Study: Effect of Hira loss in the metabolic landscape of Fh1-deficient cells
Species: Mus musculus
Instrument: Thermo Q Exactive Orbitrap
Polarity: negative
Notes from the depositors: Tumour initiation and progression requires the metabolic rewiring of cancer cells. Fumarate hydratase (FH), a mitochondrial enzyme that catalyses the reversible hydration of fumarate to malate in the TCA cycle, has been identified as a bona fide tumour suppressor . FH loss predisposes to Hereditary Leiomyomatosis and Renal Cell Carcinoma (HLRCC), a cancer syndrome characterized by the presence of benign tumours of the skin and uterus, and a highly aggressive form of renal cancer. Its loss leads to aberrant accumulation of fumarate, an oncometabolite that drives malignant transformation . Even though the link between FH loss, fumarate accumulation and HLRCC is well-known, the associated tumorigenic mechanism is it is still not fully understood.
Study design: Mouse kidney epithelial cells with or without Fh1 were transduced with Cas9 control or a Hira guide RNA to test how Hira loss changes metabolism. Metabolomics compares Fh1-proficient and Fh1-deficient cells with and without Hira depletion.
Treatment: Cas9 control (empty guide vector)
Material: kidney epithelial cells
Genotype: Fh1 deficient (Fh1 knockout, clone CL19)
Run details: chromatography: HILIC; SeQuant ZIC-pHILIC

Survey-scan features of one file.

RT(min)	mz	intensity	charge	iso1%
9.43	139.007	2.4e6	-	-
9.55	172.958	2.2e6	-	-
9.58	157.124	2.0e6	-	-
9.60	101.061	2.3e6	-	-
9.60	121.030	1.1e6	-	-
9.62	91.022	2.1e6	-	-
9.64	128.036	3.4e6	-	-
9.70	145.055	1.5e6	-	-
9.76	145.062	3.7e8	1	0
9.76	146.065	2.1e7	1	1
9.76	127.052	1.8e7	1	5
9.76	128.036	8.8e6	1	5
9.76	291.132	4.9e6	1	11
9.76	356.151	4.6e6	1	13
9.76	313.114	4.2e6	1	13
9.76	125.036	1.9e6	-	-
9.76	96.970	9.7e5	-	-
9.78	146.059	2.7e6	1	5
9.80	157.124	2.2e6	1	12
9.80	145.056	2.1e6	-	-
9.80	167.044	1.4e6	1	5
9.87	115.077	2.8e6	-	-
9.87	101.061	2.3e6	-	-
9.89	131.046	5.8e6	1	5
9.93	166.055	1.1e7	-	-
9.95	319.028	4.1e6	-	-
10.07	104.035	1.5e6	-	-
10.09	172.958	2.8e6	-	-
10.09	118.051	1.5e6	1	5
10.10	74.025	2.8e6	-	-
10.10	249.056	1.8e6	1	9
10.12	170.997	4.6e6	-	-
10.12	139.007	4.4e6	1	4
10.14	94.981	5.1e6	-	-
10.14	147.030	2.0e6	1	7
10.14	173.046	1.1e6	1	9
10.16	140.072	3.2e6	-	-
10.16	238.109	1.2e6	-	-
10.18	74.025	4.1e6	1	3
10.20	278.001	9.9e6	-	-
10.20	147.030	2.0e6	1	7
10.20	72.009	1.4e6	-	-
10.20	231.060	1.1e6	-	-
10.22	104.035	5.9e7	1	4
10.22	101.061	2.1e6	-	-
10.24	104.035	6.4e7	1	3
10.30	157.051	1.5e6	1	8
10.30	215.057	1.1e6	1	12
10.34	152.535	9.9e5	-	-
10.36	346.057	1.6e6	1	12
10.39	214.049	1.2e7	1	5
10.39	101.061	2.3e6	-	-
10.39	157.124	2.1e6	-	-
10.39	102.056	1.5e6	-	-
10.39	152.535	1.4e6	-	-
10.41	306.077	1.2e8	1	11
10.41	521.134	1.7e6	1	21
10.41	613.162	1.6e6	1	26
10.41	76.520	1.0e6	-	-
10.41	272.090	9.5e5	1	12
10.43	218.067	1.5e6	1	10
10.45	662.104	3.2e6	1	24
10.45	306.070	1.6e6	-	-
10.45	540.055	1.3e6	1	18
10.49	146.046	8.3e7	1	5
10.49	128.036	6.3e6	1	6
10.49	102.056	2.7e6	1	7
10.53	102.056	2.0e6	1	9
10.62	231.063	1.5e7	1	8
10.68	302.100	2.1e6	1	11
10.70	261.073	2.0e7	1	10
10.72	96.970	9.9e5	-	-
10.78	101.061	2.3e6	-	-
10.84	132.030	2.4e7	1	5
10.86	273.039	2.6e6	1	8
10.86	209.013	1.5e6	1	7
10.91	101.061	2.2e6	-	-
10.91	93.035	1.0e6	-	-
10.93	174.041	1.5e6	1	6
10.99	244.060	8.1e6	1	6
10.99	182.059	5.7e6	1	5
10.99	243.099	1.2e6	1	12
10.99	78.959	1.1e6	-	-
11.01	96.970	8.3e6	-	-
11.05	217.083	1.2e6	1	9
11.09	165.020	1.0e6	-	-
11.13	121.030	1.1e6	-	-
11.13	247.094	1.0e6	1	11
11.13	129.092	9.9e5	-	-
11.15	382.101	2.1e6	1	14
11.17	112.041	2.5e6	1	6
11.17	190.018	1.6e6	-	-
11.17	145.062	1.5e6	1	6
11.17	154.062	1.1e6	1	8
11.20	179.056	4.2e7	1	7
11.20	367.106	1.8e7	1	13
11.20	366.110	4.7e6	-	-
11.20	359.120	3.5e6	1	14
11.20	161.046	3.4e6	1	7
11.20	215.033	2.1e6	1	8
11.22	175.025	3.5e6	1	7
11.22	361.008	3.1e6	1	13
11.22	283.030	2.8e6	1	4
11.22	87.009	1.4e6	-	-
11.22	277.034	1.2e6	-	-
11.24	171.007	1.5e7	1	3
11.24	117.019	4.6e6	-	-
11.24	229.083	3.8e6	1	9
11.24	101.061	2.4e6	-	-
11.24	157.124	2.1e6	-	-
11.24	248.984	1.3e6	-	-
11.26	139.007	3.7e6	1	4
11.28	203.068	2.6e6	1	9
11.28	233.078	2.4e6	1	10
11.32	258.039	5.8e6	1	7
11.32	239.017	4.7e6	1	6
11.34	73.029	2.7e6	1	3
11.36	117.020	6.1e7	1	4
11.38	101.061	2.1e6	-	-
11.40	172.958	1.0e6	-	-
11.42	147.030	9.2e6	1	5
11.42	129.020	1.5e6	1	4
11.45	246.968	2.6e6	-	-
11.45	324.946	1.7e6	-	-
11.45	476.076	1.2e6	1	14
11.45	93.035	1.1e6	-	-
11.47	168.991	4.9e6	1	3
11.47	101.024	1.5e6	-	-
11.49	338.989	2.8e6	1	7
11.53	606.076	3.2e7	1	20
11.53	302.534	1.2e6	2	19
11.53	78.959	1.1e6	-	-
11.55	210.029	4.7e6	1	5
11.55	101.061	2.3e6	-	-
11.59	101.024	4.2e6	1	5
11.61	145.014	1.5e7	1	6
11.61	613.142	9.5e5	1	23
11.65	200.987	1.0e6	1	9
11.73	333.060	4.8e7	1	10
11.73	229.012	1.2e6	1	7
11.74	191.020	1.5e6	1	7
11.76	259.023	1.3e6	1	7
11.78	140.072	1.5e6	1	9
11.80	219.063	3.2e6	1	6
11.80	172.958	2.2e6	-	-
11.82	194.906	1.9e6	-	-
11.82	246.074	1.6e6	-	-
11.84	139.007	3.3e6	-	-
11.84	252.925	1.3e6	-	-
11.86	426.023	2.4e6	1	12
11.86	254.914	2.0e6	-	-
11.90	334.880	9.4e5	-	-
11.92	96.970	3.5e7	1	0
11.94	78.959	5.4e6	-	-
11.96	292.924	6.9e6	-	-
11.96	71.014	5.2e6	-	-
11.96	101.061	2.3e6	-	-
11.98	96.970	5.1e7	1	0
11.98	194.947	2.6e7	1	0
11.98	176.936	1.5e7	1	0
11.98	414.847	1.4e6	-	-
12.02	512.824	2.3e6	-	-
12.02	231.015	1.1e6	1	9
12.03	115.004	1.6e8	1	4
12.03	71.014	1.3e7	1	4
12.03	78.959	5.9e6	-	-
12.03	212.981	1.9e6	1	5
12.03	259.023	1.1e6	-	-
12.05	133.014	3.6e7	1	4
12.05	174.947	2.4e6	-	-
12.05	390.901	1.0e6	-	-
12.07	166.055	5.0e6	-	-
12.07	94.981	3.2e6	-	-
12.11	96.970	5.0e7	-	-
12.13	129.092	1.0e6	-	-
12.15	78.959	5.2e6	-	-
12.23	266.968	2.4e6	1	3
12.25	168.991	9.4e6	1	3
12.31	101.061	2.2e6	-	-
12.32	387.093	1.4e6	1	12
12.34	289.116	1.1e7	1	11
12.36	565.049	1.3e7	1	17
12.38	157.124	2.0e6	-	-
12.38	93.035	1.0e6	-	-
12.42	96.970	2.9e7	-	-
12.42	166.054	4.8e6	-	-
12.46	139.007	2.4e6	1	4
12.48	96.960	5.5e6	-	-
12.48	175.036	2.0e6	1	7
12.48	132.030	1.3e6	1	5
12.54	166.055	4.7e6	-	-
12.56	196.895	5.0e6	-	-
12.58	115.077	2.5e6	-	-
12.58	101.061	2.1e6	-	-
12.58	143.108	2.0e6	-	-
12.58	129.092	9.8e5	-	-
12.60	96.970	2.2e7	-	-
12.60	171.139	1.4e6	-	-
12.62	170.997	2.4e6	-	-
12.62	402.996	1.4e6	1	11
12.64	259.023	3.6e6	1	7
12.64	139.007	2.3e6	-	-
12.64	357.000	1.3e6	1	8
12.67	166.055	4.5e6	-	-
12.67	157.124	2.2e6	-	-
12.69	168.981	1.3e6	1	4
12.73	184.986	2.5e6	1	4
12.75	282.954	1.1e6	-	-
12.77	505.990	4.5e6	1	12
12.77	78.959	2.1e6	-	-
12.83	101.061	2.2e6	-	-
12.85	129.092	9.3e5	-	-
12.97	236.024	8.3e6	1	7
12.99	101.061	2.1e6	-	-
13.02	138.971	1.9e6	-	-
13.08	194.937	4.0e6	-	-
13.08	93.035	1.1e6	-	-
13.10	101.061	2.1e6	-	-
13.12	254.904	1.2e6	-	-
13.14	96.960	2.1e7	-	-
13.14	174.938	2.0e6	-	-
13.14	98.956	9.6e5	-	-
13.16	194.928	3.3e7	1	0
13.16	96.970	1.2e7	-	-
13.16	166.055	4.5e6	-	-
13.18	157.124	2.0e6	-	-
13.20	264.943	2.8e6	1	3
13.20	166.975	1.1e6	-	-
13.24	173.009	1.6e6	1	7
13.24	129.020	1.0e6	1	6
13.33	154.966	1.1e6	-	-
13.51	101.061	2.2e6	-	-
13.53	78.959	1.2e6	-	-
13.57	482.963	1.1e6	-	-
13.63	78.959	1.1e6	-	-
13.69	194.947	3.1e6	-	-
13.73	96.970	9.3e6	-	-
13.73	166.055	4.3e6	-	-
13.73	94.981	3.2e6	-	-
13.73	78.959	1.0e6	-	-
13.73	129.092	9.6e5	-	-
13.78	96.970	7.8e6	-	-
13.78	93.035	1.0e6	-	-
13.86	170.997	2.5e6	-	-
13.90	422.089	6.1e6	1	15
13.92	101.061	2.1e6	-	-
13.96	196.895	5.0e6	-	-
13.96	93.035	1.0e6	-	-
14.00	166.055	4.2e6	-	-
14.00	101.061	2.2e6	-	-
14.13	96.970	6.7e6	-	-
14.15	579.029	1.1e7	1	19
14.21	237.008	1.6e6	1	7
14.27	94.981	3.2e6	-	-
14.29	254.914	2.1e6	-	-
14.47	166.055	4.2e6	-	-
14.50	274.873	1.4e6	-	-
14.60	139.007	2.7e6	-	-
14.62	93.035	9.3e5	-	-
14.72	145.098	1.7e6	1	6
14.72	129.092	9.5e5	-	-
14.78	234.992	1.0e6	1	6
14.84	101.061	2.2e6	-	-
14.89	93.035	1.0e6	-	-
14.91	194.906	5.4e6	-	-
14.95	121.030	9.5e5	-	-
14.97	94.981	3.3e6	-	-
14.97	101.061	2.0e6	-	-
14.97	116.929	1.5e6	-	-
15.03	173.105	4.5e6	1	6
15.13	101.061	2.1e6	-	-
15.17	112.937	2.3e6	-	-
15.19	93.035	9.8e5	-	-
15.30	174.947	2.3e6	-	-
15.34	252.925	1.6e6	-	-
15.44	101.061	2.2e6	-	-
15.46	93.035	1.1e6	-	-
15.50	234.914	1.0e6	-	-
15.62	191.020	1.1e7	-	-
15.62	139.007	2.9e6	-	-
15.68	166.055	4.2e6	-	-
15.68	101.061	2.1e6	-	-
15.85	94.981	3.5e6	-	-
15.99	96.970	3.5e6	-	-
15.99	93.035	1.0e6	-	-
16.05	238.892	1.3e6	-	-
16.20	318.859	1.5e6	-	-
16.38	101.061	2.1e6	-	-
16.48	94.981	4.6e6	-	-
16.50	96.970	2.8e6	-	-
16.50	172.958	2.5e6	-	-
16.50	101.061	2.0e6	-	-
16.52	93.035	9.3e5	-	-
16.56	100.986	1.2e6	-	-
16.65	101.061	2.1e6	-	-
16.65	80.012	1.2e6	-	-
16.69	162.960	3.3e7	-	-
16.69	100.986	3.0e7	-	-
16.69	166.958	1.1e7	-	-
16.71	93.035	9.9e5	-	-
16.77	253.928	3.4e6	-	-
16.77	270.943	1.3e6	-	-
16.79	294.904	6.7e7	-	-
16.79	144.976	1.0e7	1	3
16.79	453.851	2.2e6	-	-
16.79	368.385	1.8e6	-	-
16.79	296.920	1.7e6	-	-
16.79	791.741	1.7e6	-	-
16.79	164.965	1.3e6	-	-
16.79	654.790	1.3e6	-	-
16.79	402.885	1.2e6	-	-
16.79	356.905	1.2e6	-	-
16.79	310.936	1.1e6	-	-
16.81	122.968	4.1e7	-	-
16.81	440.862	3.1e7	1	5
16.81	184.968	2.6e7	1	3
16.81	612.798	2.2e7	1	8
16.81	206.950	2.1e7	1	3
16.81	506.833	2.0e7	1	7
16.81	140.978	1.6e7	-	-
16.81	824.728	1.0e7	1	10
16.81	559.816	5.0e6	1	9
16.81	348.388	2.4e6	2	60
16.81	246.943	2.4e6	-	-
16.81	202.953	2.4e6	-	-
16.81	256.927	2.4e6	-	-
16.81	771.745	2.0e6	1	15
16.81	362.892	1.5e6	-	-
16.81	526.829	1.1e6	-	-
16.81	376.908	1.1e6	-	-
16.81	613.300	9.5e5	-	-
16.83	228.932	1.2e8	1	2
16.83	162.960	1.2e8	-	-
16.83	400.869	8.8e7	1	5
16.83	334.897	7.5e7	1	4
16.83	347.887	2.7e7	1	5
16.83	367.883	2.3e7	1	6
16.83	80.012	8.4e6	-	-
16.83	718.763	6.9e6	1	10
16.83	484.852	4.9e6	-	-
16.83	632.794	4.3e6	1	11
16.83	293.920	3.8e6	1	12
16.83	187.956	3.7e6	-	-
16.83	359.892	3.2e6	-	-
16.83	579.811	2.9e6	1	11
16.83	652.791	2.5e6	-	-
16.83	277.925	2.5e6	-	-
16.83	401.371	2.4e6	-	-
16.83	96.988	2.0e6	-	-
16.83	145.984	1.5e6	-	-
16.83	465.857	1.2e6	-	-
16.83	802.744	1.1e6	-	-
16.83	758.754	1.1e6	-	-
16.83	296.909	1.1e6	-	-
16.83	124.002	9.7e5	-	-
16.85	188.940	5.7e7	1	2
16.85	100.986	4.8e7	1	1
16.85	166.958	3.2e7	1	3
16.85	268.925	2.1e7	1	2
16.85	312.915	2.0e7	1	4
16.85	546.826	1.1e7	1	6
16.85	272.922	7.8e6	1	5
16.85	665.781	4.7e6	1	13
16.85	685.776	3.9e6	1	12
16.85	171.961	2.9e6	-	-
16.85	378.887	2.9e6	-	-
16.85	399.885	2.7e6	-	-
16.85	190.955	2.5e6	-	-
16.85	738.758	2.5e6	1	5
16.85	295.908	2.2e6	-	-
16.85	314.901	2.1e6	-	-
16.85	227.948	1.9e6	-	-
16.85	389.878	1.8e6	-	-
16.85	147.963	1.5e6	-	-
16.85	204.971	1.4e6	-	-
16.85	590.816	1.1e6	-	-
16.85	844.723	1.1e6	-	-
16.85	601.808	1.1e6	-	-
16.85	165.974	1.0e6	-	-
16.85	416.900	1.0e6	-	-
16.89	343.897	1.6e6	-	-
16.90	163.964	1.3e6	-	-
16.90	620.785	1.2e6	-	-
16.90	673.767	9.3e5	-	-
16.92	355.874	4.7e6	1	9
16.92	408.856	4.3e6	1	13
16.92	628.772	3.4e6	1	10
16.92	375.870	3.3e6	1	14
16.92	138.942	3.1e6	-	-
16.92	734.737	2.0e6	-	-
16.92	840.701	1.6e6	-	-
16.94	456.836	6.3e6	1	5
16.94	522.808	4.0e6	1	9
16.94	562.800	2.4e6	-	-
16.94	500.826	1.4e6	-	-
16.94	328.889	1.3e6	-	-
16.96	310.878	1.9e7	1	4
16.96	416.843	1.5e7	1	5
16.96	350.871	1.4e7	1	4
16.96	72.969	2.0e6	-	-
